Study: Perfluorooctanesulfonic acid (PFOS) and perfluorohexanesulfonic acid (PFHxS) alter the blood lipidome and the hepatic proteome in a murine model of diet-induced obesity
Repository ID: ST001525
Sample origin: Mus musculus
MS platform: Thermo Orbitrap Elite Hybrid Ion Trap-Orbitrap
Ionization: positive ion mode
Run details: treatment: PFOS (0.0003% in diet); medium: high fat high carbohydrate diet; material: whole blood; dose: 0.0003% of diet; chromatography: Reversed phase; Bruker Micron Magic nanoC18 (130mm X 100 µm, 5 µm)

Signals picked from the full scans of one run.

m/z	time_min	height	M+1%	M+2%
1095.256	44.00	5.2e3	-	-
507.083	44.00	5.1e3	-	-
491.034	44.00	5.0e3	-	-
565.053	44.00	4.9e3	-	-
411.133	44.00	4.7e3	-	-
767.152	44.00	4.7e3	-	-
354.807	44.00	4.6e3	-	-
1097.257	44.00	4.5e3	-	-
1021.238	44.00	4.5e3	-	-
931.223	44.00	4.5e3	-	-
786.163	44.00	4.1e3	-	-
360.067	44.00	3.9e3	31	-
457.083	44.00	3.8e3	-	-
595.136	44.00	3.8e3	-	-
801.160	44.00	3.5e3	52	-
788.615	44.00	3.5e3	53	-
1072.306	44.00	3.4e3	-	-
1023.238	44.00	3.3e3	65	-
698.058	44.00	3.3e3	-	-
776.231	44.00	3.0e3	60	-
786.600	44.00	2.8e3	-	-
354.704	44.00	2.8e3	-	-
1080.261	44.00	2.4e3	56	-
428.741	44.00	2.3e3	-	-
727.161	44.00	2.2e3	-	-
611.167	44.00	2.2e3	-	-
354.336	44.00	2.2e3	-	-
619.134	44.00	2.2e3	-	-
778.210	44.00	2.1e3	-	-
497.167	44.00	2.1e3	-	-
354.768	44.00	2.1e3	-	-
494.049	44.00	2.1e3	-	-
711.164	44.00	2.1e3	-	-
531.101	44.00	2.0e3	-	-
745.192	44.00	2.0e3	-	-
354.605	44.00	2.0e3	-	-
354.348	44.00	2.0e3	-	-
754.174	44.00	1.9e3	67	-
376.095	44.00	1.9e3	-	-
927.268	44.00	1.9e3	-	-
